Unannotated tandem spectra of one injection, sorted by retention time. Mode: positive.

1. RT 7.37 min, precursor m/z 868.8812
# mz,norm. int.
95.061,999
110.071,855
112.087,419
138.066,721
294.879,118
527.988,155
529.986,315
531.984,125
866.881,445
868.880,602

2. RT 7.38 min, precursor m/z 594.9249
# mz,norm. int.
110.071,999
111.074,73
153.077,151
276.885,80
278.884,136
294.878,78
337.957,138
585.916,70
592.923,157
594.922,598

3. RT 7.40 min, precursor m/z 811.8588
# mz,norm. int.
98.072,74
110.071,999
111.074,52
127.098,127
153.077,39
791.849,51
793.848,77
795.846,40
809.860,138
811.858,219

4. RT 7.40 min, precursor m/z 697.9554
# mz,norm. int.
86.097,185
110.071,104
246.962,133
379.002,109
381.000,273
382.998,102
426.988,59
428.987,65
695.956,439
697.954,999

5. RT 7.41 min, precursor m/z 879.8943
# mz,norm. int.
98.072,28
109.064,52
110.071,999
111.074,37
127.098,49
153.077,75
459.962,31
542.999,41
544.997,41
879.893,91

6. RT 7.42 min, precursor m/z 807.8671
# mz,norm. int.
98.072,70
110.071,999
111.075,41
127.098,132
153.077,47
512.965,39
514.962,45
791.848,91
793.848,43
807.864,81

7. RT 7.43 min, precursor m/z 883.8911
# mz,norm. int.
109.064,60
110.071,999
111.074,63
127.098,56
153.077,78
461.960,39
519.018,39
544.997,54
881.892,182
883.890,260

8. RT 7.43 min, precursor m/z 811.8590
# mz,norm. int.
98.071,75
110.071,999
111.074,55
127.098,141
153.077,50
791.849,57
793.847,84
795.845,46
809.859,146
811.858,233

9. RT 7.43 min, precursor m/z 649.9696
# mz,norm. int.
86.097,205
110.071,56
198.975,99
200.973,61
379.001,215
381.000,374
382.997,114
406.980,73
647.971,307
649.968,999

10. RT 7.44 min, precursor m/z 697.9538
# mz,norm. int.
86.096,139
92.026,91
198.975,100
237.999,119
246.962,100
278.885,89
318.916,97
380.999,157
695.954,329
697.950,999

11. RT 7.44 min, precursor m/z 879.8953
# mz,norm. int.
98.071,30
109.064,46
110.071,999
111.074,33
127.098,48
153.077,71
461.959,29
542.999,40
544.997,41
879.892,83

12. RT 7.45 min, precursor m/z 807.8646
# mz,norm. int.
98.072,80
110.071,999
127.098,132
151.061,41
153.077,50
512.965,40
514.963,37
791.849,92
793.846,50
807.862,75

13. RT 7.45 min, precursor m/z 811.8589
# mz,norm. int.
98.071,72
110.071,999
111.074,57
127.098,136
153.077,50
514.963,45
791.849,51
793.847,70
809.860,124
811.857,192

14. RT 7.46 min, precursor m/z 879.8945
# mz,norm. int.
109.064,50
110.071,999
111.074,34
127.098,42
153.077,62
459.961,29
519.018,29
542.999,40
544.997,43
879.893,84

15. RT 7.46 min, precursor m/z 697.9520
# mz,norm. int.
86.097,124
92.027,97
237.999,97
239.997,87
246.962,97
318.916,93
379.002,89
381.000,195
695.954,385
697.951,999

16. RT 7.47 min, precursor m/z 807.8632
# mz,norm. int.
98.071,66
110.071,999
127.098,138
151.062,39
153.077,43
512.964,42
514.962,38
791.849,97
793.848,38
807.862,74

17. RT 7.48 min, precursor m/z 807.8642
# mz,norm. int.
98.071,80
110.071,999
111.074,42
127.098,129
153.077,39
458.966,38
512.965,34
514.961,38
791.849,64
807.862,55

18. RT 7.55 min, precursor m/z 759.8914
# mz,norm. int.
110.071,879
276.886,286
278.884,604
294.879,329
335.960,394
337.958,795
339.955,321
422.938,365
757.890,666
759.888,999

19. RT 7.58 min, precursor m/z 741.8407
# mz,norm. int.
268.968,258
291.896,239
293.895,244
374.934,953
376.931,996
404.944,984
406.942,999
420.940,309
422.938,257
741.839,508

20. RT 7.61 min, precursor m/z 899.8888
# mz,norm. int.
97.064,546
109.064,841
110.071,999
126.090,118
127.098,97
153.077,162
600.999,88
895.896,85
897.893,434
899.888,392

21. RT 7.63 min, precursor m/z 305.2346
# mz,norm. int.
81.034,21
98.071,28
110.072,999
111.075,37
127.098,23
305.234,372

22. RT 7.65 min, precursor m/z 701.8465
# mz,norm. int.
84.045,170
276.886,275
278.884,632
280.882,253
378.912,181
404.945,260
406.943,636
408.941,255
699.848,641
701.846,999

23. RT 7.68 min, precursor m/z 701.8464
# mz,norm. int.
84.045,190
276.886,297
278.884,667
280.882,270
378.911,187
404.944,277
406.942,680
408.941,272
699.848,633
701.846,999

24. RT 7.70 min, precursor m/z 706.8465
# mz,norm. int.
84.045,103
199.965,122
270.966,100
278.884,276
280.882,431
380.909,97
406.942,243
408.941,426
703.844,999
704.847,304

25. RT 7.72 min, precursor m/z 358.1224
# mz,norm. int.
98.071,153
109.063,42
110.071,639
127.098,87
278.884,50
358.122,999

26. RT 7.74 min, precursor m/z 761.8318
# mz,norm. int.
292.881,345
294.879,772
296.877,306
374.934,430
376.932,999
378.930,392
420.939,311
422.937,745
759.833,619
761.831,981

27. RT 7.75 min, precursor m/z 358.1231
# mz,norm. int.
84.081,42
98.071,159
110.071,684
111.074,50
127.098,73
276.886,49
278.884,76
280.882,50
293.895,31
358.122,999

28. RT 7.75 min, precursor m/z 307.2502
# mz,norm. int.
98.072,31
110.071,999
111.074,45
127.098,21
305.235,22
307.250,515

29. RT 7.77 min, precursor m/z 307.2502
# mz,norm. int.
98.071,28
110.072,999
111.075,59
127.098,21
307.250,501

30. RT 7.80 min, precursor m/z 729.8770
# mz,norm. int.
86.096,203
278.883,87
294.879,60
350.965,59
379.002,190
380.999,496
382.003,77
382.997,168
727.878,610
729.875,999

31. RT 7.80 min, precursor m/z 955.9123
# mz,norm. int.
110.071,999
111.077,67
203.093,121
205.108,960
206.111,98
935.901,50
937.900,76
939.900,47
953.912,180
955.911,265

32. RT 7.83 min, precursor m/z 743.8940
# mz,norm. int.
276.886,204
278.884,443
335.959,416
337.957,999
339.955,385
404.945,302
406.942,677
408.941,255
741.894,633
743.892,998

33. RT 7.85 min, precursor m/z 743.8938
# mz,norm. int.
276.887,205
278.885,440
335.960,422
337.958,999
339.956,385
404.946,298
406.944,684
408.942,278
741.896,615
743.895,954

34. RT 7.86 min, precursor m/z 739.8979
# mz,norm. int.
276.887,433
278.885,404
335.960,999
336.963,106
337.958,999
339.957,161
404.946,666
406.944,655
408.942,105
739.899,383

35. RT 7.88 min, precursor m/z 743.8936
# mz,norm. int.
276.887,207
278.885,433
335.961,439
337.958,999
339.957,394
404.946,305
406.944,694
408.942,281
741.896,620
743.894,978

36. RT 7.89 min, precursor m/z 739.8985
# mz,norm. int.
276.887,441
278.885,416
335.960,982
336.963,109
337.958,999
339.956,159
404.946,686
406.944,684
408.942,114
739.899,395

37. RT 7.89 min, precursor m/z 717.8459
# mz,norm. int.
84.045,298
276.887,318
278.885,911
280.883,460
292.882,251
294.880,646
296.878,215
422.939,268
715.853,700
717.846,999

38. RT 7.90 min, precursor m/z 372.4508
# mz,norm. int.
98.072,256
98.097,51
110.072,999
111.074,52
127.098,118
276.887,179
278.885,304
280.883,156
370.132,543
370.381,75

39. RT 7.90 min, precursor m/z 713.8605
# mz,norm. int.
84.045,353
197.968,252
276.886,952
278.885,999
292.882,531
294.880,659
404.946,290
406.945,350
422.939,346
713.862,772

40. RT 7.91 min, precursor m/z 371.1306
# mz,norm. int.
98.072,211
109.064,38
110.072,839
111.075,37
127.098,128
276.887,80
278.884,122
280.882,51
293.895,42
371.131,999

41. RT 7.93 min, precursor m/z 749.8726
# mz,norm. int.
278.885,262
280.882,561
337.958,392
339.956,999
340.959,190
406.943,239
408.941,677
745.891,693
746.893,582
747.886,916

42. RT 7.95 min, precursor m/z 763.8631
# mz,norm. int.
276.886,257
278.884,579
280.882,243
355.929,408
357.927,999
359.924,365
404.945,263
406.943,652
761.871,650
763.863,906

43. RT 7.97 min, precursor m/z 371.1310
# mz,norm. int.
98.072,160
110.072,645
111.074,31
127.098,86
276.886,42
278.884,92
280.882,28
293.895,31
371.131,999

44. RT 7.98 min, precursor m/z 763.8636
# mz,norm. int.
278.884,662
280.882,290
355.929,418
357.927,999
359.924,403
404.945,254
406.943,602
759.888,337
761.877,713
763.864,845

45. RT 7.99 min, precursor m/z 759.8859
# mz,norm. int.
276.886,308
278.884,419
335.960,265
337.958,566
355.929,414
357.927,390
404.944,225
422.938,313
757.891,609
759.887,999

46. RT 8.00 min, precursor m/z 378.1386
# mz,norm. int.
98.071,142
109.064,49
110.072,738
127.098,76
378.139,999

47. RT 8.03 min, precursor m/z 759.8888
# mz,norm. int.
276.887,212
278.885,401
335.960,450
337.958,999
339.956,393
420.941,184
422.939,437
424.937,163
757.892,506
759.889,740

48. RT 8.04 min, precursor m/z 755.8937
# mz,norm. int.
276.887,360
278.885,361
335.960,999
336.963,109
337.958,976
338.961,92
339.956,163
420.941,408
422.939,416
755.893,335

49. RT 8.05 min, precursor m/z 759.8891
# mz,norm. int.
276.887,195
278.884,400
335.960,459
337.958,999
339.956,415
420.941,196
422.938,467
424.937,179
757.891,548
759.890,822

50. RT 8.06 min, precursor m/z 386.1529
# mz,norm. int.
86.097,29
98.072,148
109.064,24
110.072,764
111.075,39
122.072,25
127.098,53
226.990,19
384.148,94
386.154,999

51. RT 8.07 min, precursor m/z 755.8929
# mz,norm. int.
276.887,386
278.885,343
335.960,999
336.963,110
337.958,986
338.961,91
339.956,165
420.940,419
422.939,409
755.894,348

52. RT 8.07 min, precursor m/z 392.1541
# mz,norm. int.
98.072,154
110.072,647
122.071,47
127.099,45
392.154,999

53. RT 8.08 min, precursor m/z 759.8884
# mz,norm. int.
276.886,192
278.884,390
335.960,461
337.958,999
339.956,414
420.940,206
422.938,459
424.936,174
757.890,535
759.889,810

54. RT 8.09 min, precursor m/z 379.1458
# mz,norm. int.
86.097,83
98.071,128
109.064,40
110.072,659
111.075,39
127.098,53
292.883,26
294.880,41
377.139,40
379.146,999

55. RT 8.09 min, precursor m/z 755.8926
# mz,norm. int.
276.886,360
278.884,355
335.960,999
336.962,110
337.958,962
338.961,95
339.956,162
420.940,394
422.938,413
755.893,340

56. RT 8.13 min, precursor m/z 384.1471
# mz,norm. int.
86.097,40
98.072,185
109.064,38
110.072,999
111.075,57
127.097,61
224.992,42
274.047,32
296.877,35
384.145,118

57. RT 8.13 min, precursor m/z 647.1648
# mz,norm. int.
110.072,65
112.076,94
155.118,37
224.201,999
225.204,140
292.881,34
294.879,79
296.878,36
645.166,173
647.164,342

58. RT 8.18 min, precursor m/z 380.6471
# mz,norm. int.
86.097,36
98.071,190
109.063,35
110.071,881
111.075,52
127.098,90
293.894,28
350.954,29
378.139,971
379.140,999

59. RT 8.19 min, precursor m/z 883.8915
# mz,norm. int.
110.071,999
111.075,71
127.098,60
153.077,57
167.092,73
294.879,47
519.020,48
881.892,139
883.890,212

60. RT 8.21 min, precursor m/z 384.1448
# mz,norm. int.
98.072,187
109.064,62
110.071,999
111.075,42
127.098,92
224.992,32
364.968,33
384.146,380

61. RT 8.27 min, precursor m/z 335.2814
# mz,norm. int.
110.071,999
111.074,52
333.168,298
335.281,845

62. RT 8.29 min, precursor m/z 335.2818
# mz,norm. int.
110.071,999
111.073,36
333.167,238
335.281,743

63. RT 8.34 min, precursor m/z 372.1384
# mz,norm. int.
98.071,226
109.063,38
110.071,835
111.074,56
127.098,115
137.082,30
291.897,18
293.895,39
350.952,24
372.138,999

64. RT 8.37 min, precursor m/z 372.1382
# mz,norm. int.
98.071,194
109.063,39
110.071,826
111.074,36
127.098,106
137.082,27
293.895,31
350.953,26
372.137,999

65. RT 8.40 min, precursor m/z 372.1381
# mz,norm. int.
98.071,229
109.063,38
110.071,904
111.073,56
127.098,117
137.082,24
291.896,20
293.894,28
350.953,24
372.137,999

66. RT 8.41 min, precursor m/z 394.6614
# mz,norm. int.
86.096,45
98.071,168
110.071,890
122.071,64
124.050,104
127.098,66
392.156,583
392.658,260
393.159,999
394.662,174

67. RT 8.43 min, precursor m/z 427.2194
# mz,norm. int.
99.044,999
100.047,67
243.162,154
285.242,60
329.182,208
330.183,52
331.177,61
427.218,847

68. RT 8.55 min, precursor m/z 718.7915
# mz,norm. int.
84.044,240
242.971,180
292.881,402
294.879,999
296.877,421
332.859,340
389.917,238
420.939,240
422.938,599
424.936,245

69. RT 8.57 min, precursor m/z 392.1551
# mz,norm. int.
72.081,40
86.096,37
98.071,158
109.063,63
110.071,934
111.073,42
127.098,65
195.102,31
364.969,50
392.154,999

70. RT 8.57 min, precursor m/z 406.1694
# mz,norm. int.
86.096,33
98.071,107
110.071,656
111.074,31
122.071,25
124.051,21
127.098,47
224.990,24
226.989,24
406.168,999

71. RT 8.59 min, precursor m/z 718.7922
# mz,norm. int.
84.044,229
242.971,179
292.881,326
294.879,999
296.876,408
332.858,295
389.915,206
420.939,211
422.937,669
424.935,276

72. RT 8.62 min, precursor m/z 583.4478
# mz,norm. int.
110.071,57
136.113,49
137.120,93
138.128,250
524.410,55
583.446,999

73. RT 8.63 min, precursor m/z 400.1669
# mz,norm. int.
86.096,90
98.071,184
109.064,42
110.071,967
111.074,57
124.050,46
127.098,71
398.162,316
398.663,141
400.167,999

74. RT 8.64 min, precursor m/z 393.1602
# mz,norm. int.
86.096,73
98.071,152
109.064,37
110.071,808
111.073,43
124.087,52
127.098,70
391.154,166
391.655,76
393.159,999

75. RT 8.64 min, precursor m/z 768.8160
# mz,norm. int.
265.968,231
294.879,441
344.887,248
346.885,384
420.939,305
422.937,739
424.936,293
427.924,430
429.921,999
431.921,412

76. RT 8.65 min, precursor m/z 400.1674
# mz,norm. int.
86.096,79
98.071,188
109.063,41
110.071,999
111.075,46
124.051,33
127.098,77
398.162,162
398.663,85
400.167,732

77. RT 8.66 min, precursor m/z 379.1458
# mz,norm. int.
98.071,160
110.071,782
111.074,49
127.097,112
379.145,999

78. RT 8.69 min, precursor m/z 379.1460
# mz,norm. int.
98.071,103
110.071,611
122.071,81
127.098,90
379.145,999

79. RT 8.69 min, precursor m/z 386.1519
# mz,norm. int.
98.071,187
110.071,903
127.098,98
384.146,250
386.151,999

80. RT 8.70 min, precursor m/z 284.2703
# mz,norm. int.
198.221,335
199.225,49
266.260,96
284.270,999

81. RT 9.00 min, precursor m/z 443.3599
# mz,norm. int.
82.065,51
125.069,60
128.070,131
142.087,56
145.097,77
299.258,62
300.260,47
440.309,51
441.313,59
443.359,999

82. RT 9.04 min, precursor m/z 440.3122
# mz,norm. int.
82.065,152
125.071,159
128.071,485
142.096,299
145.097,149
185.090,152
299.257,499
395.256,235
438.298,327
440.312,999

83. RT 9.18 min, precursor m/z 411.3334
# mz,norm. int.
82.066,62
110.071,66
119.085,85
124.051,85
126.103,119
138.067,45
142.098,78
170.092,46
187.118,64
411.333,999

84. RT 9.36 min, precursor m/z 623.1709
# mz,norm. int.
95.087,55
282.279,142
350.953,127
352.951,62
396.958,341
397.963,44
398.957,190
620.177,125
621.173,999
623.172,495

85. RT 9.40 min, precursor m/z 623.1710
# mz,norm. int.
95.085,65
109.101,44
282.279,121
350.952,149
352.951,69
396.958,357
398.956,195
620.176,131
621.172,999
623.171,515

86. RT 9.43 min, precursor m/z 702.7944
# mz,norm. int.
280.863,405
292.880,355
294.878,999
296.876,429
332.857,310
363.899,263
389.916,245
420.939,313
422.937,840
424.935,309

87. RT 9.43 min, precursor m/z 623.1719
# mz,norm. int.
95.086,68
282.279,146
350.952,113
352.950,66
396.959,391
397.961,54
398.956,191
620.177,118
621.173,999
623.171,510

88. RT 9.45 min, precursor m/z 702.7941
# mz,norm. int.
280.863,437
292.880,389
294.879,999
296.877,399
332.858,323
363.900,302
389.916,254
420.939,315
422.937,819
424.936,332

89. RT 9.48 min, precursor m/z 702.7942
# mz,norm. int.
84.045,237
280.863,452
292.881,401
294.879,999
296.877,401
332.858,353
389.916,257
420.940,287
422.937,749
424.936,293

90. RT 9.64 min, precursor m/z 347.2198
# mz,norm. int.
95.060,999
112.087,648
347.219,669

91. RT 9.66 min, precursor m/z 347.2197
# mz,norm. int.
95.060,999
112.087,611
347.219,935

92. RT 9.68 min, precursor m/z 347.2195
# mz,norm. int.
83.060,50
95.060,999
112.087,683
347.219,850

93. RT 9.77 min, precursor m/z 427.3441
# mz,norm. int.
96.056,50
124.087,999
125.089,46
141.113,131
427.343,822

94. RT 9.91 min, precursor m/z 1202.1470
# mz,norm. int.
98.071,269
110.071,999
127.098,932
137.082,113
315.233,89
1184.139,76
1198.151,79
1199.157,67
1200.151,476
1202.149,900

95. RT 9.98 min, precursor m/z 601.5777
# mz,norm. int.
98.071,211
110.071,999
127.098,323
292.881,199
294.879,416
296.875,201
591.571,257
592.571,443
593.073,248
593.570,263

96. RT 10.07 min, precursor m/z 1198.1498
# mz,norm. int.
98.072,269
110.071,981
125.083,108
127.098,999
137.082,64
315.232,95
1182.142,85
1184.141,114
1198.154,283

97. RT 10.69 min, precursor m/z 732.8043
# mz,norm. int.
84.044,382
184.073,278
240.973,223
242.970,221
292.880,404
294.878,999
296.876,456
310.873,267
332.858,239
422.937,315

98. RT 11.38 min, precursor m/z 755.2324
# mz,norm. int.
110.071,999
153.077,135
184.073,73
294.279,760
295.283,184
308.294,108
459.963,92
461.961,120
753.234,231
755.233,519

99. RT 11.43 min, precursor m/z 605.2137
# mz,norm. int.
86.096,192
270.049,27
272.047,28
379.001,27
380.999,48
382.996,28
603.213,527
605.212,999

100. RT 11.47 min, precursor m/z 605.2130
# mz,norm. int.
86.096,169
270.049,30
272.047,22
282.279,29
323.941,32
379.001,25
381.000,55
382.998,22
603.215,507
605.213,999

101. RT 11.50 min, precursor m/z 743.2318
# mz,norm. int.
110.071,990
127.098,56
153.077,141
282.279,999
283.282,173
459.962,91
461.960,200
463.958,98
741.235,308
743.233,628

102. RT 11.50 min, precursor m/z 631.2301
# mz,norm. int.
276.886,203
278.884,352
280.882,177
294.279,339
335.960,486
337.957,999
338.961,109
339.956,430
629.232,329
631.230,680

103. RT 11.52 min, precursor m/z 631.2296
# mz,norm. int.
276.885,195
278.884,338
280.881,181
294.279,323
335.959,471
337.957,999
338.960,120
339.955,450
629.231,315
631.229,682

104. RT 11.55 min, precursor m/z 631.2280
# mz,norm. int.
276.885,190
278.883,339
280.881,171
294.278,401
335.959,494
337.957,999
338.960,115
339.955,426
629.231,351
631.228,652

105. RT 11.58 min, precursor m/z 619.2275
# mz,norm. int.
276.886,190
278.883,356
280.881,142
282.279,354
335.959,478
337.957,999
338.961,107
339.955,405
617.229,385
619.229,684

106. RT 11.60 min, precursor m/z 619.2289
# mz,norm. int.
276.886,180
278.884,339
280.881,147
282.279,349
335.959,503
337.957,999
338.960,113
339.955,448
617.231,337
619.230,680

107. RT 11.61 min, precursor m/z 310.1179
# mz,norm. int.
197.968,89
199.966,78
276.886,89
278.884,137
280.881,87
310.118,999

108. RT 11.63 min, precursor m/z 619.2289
# mz,norm. int.
276.885,191
278.883,347
280.881,151
282.278,352
335.958,484
337.956,999
338.960,114
339.954,435
617.230,279
619.228,573

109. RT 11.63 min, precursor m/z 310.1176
# mz,norm. int.
86.059,33
197.967,81
199.965,75
276.885,81
278.883,142
280.881,73
310.117,999

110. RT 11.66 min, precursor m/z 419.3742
# mz,norm. int.
96.055,62
124.086,999
125.089,75
141.113,171
419.373,885

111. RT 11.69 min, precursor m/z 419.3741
# mz,norm. int.
96.055,53
124.086,999
125.088,68
141.113,149
419.373,899

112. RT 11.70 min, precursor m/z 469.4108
# mz,norm. int.
84.080,169
126.102,97
130.086,170
144.112,96
172.107,145
189.133,91
469.409,999

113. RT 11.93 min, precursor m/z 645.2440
# mz,norm. int.
110.071,125
276.886,183
278.884,309
280.881,112
308.295,309
335.960,472
337.957,999
339.956,430
643.247,305
645.246,621

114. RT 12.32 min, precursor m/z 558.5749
# mz,norm. int.
98.071,317
110.071,999
127.098,326
240.973,94
242.971,77
291.855,90
292.881,438
294.879,789
296.877,303
558.576,75

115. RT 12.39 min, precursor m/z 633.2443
# mz,norm. int.
276.885,195
278.884,344
280.882,140
296.295,355
335.959,521
337.957,999
338.960,147
339.955,455
631.245,387
633.245,764

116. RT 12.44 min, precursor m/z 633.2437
# mz,norm. int.
276.887,163
278.883,321
280.881,138
296.294,325
335.959,447
337.958,999
338.960,116
339.955,425
631.246,337
633.245,680

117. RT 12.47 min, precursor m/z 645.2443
# mz,norm. int.
86.096,157
379.003,33
381.000,47
382.998,39
643.248,483
645.246,999

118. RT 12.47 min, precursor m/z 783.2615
# mz,norm. int.
110.071,913
127.098,63
153.077,183
322.311,999
323.315,217
459.962,95
461.961,210
463.958,98
781.267,260
783.264,610

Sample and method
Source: Iotrochota (sponge)
Preparation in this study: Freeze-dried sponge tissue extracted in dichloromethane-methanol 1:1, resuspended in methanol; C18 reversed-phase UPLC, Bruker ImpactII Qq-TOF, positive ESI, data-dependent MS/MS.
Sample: setting: Solomon Islands; method: C18 reversed phase, positive ESI, Bruker ImpactII Qq-TOF; extract: dichloromethane-methanol (1:1); material: frozen sponge tissue
Project: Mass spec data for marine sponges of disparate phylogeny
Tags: Marine sponge, Natural products
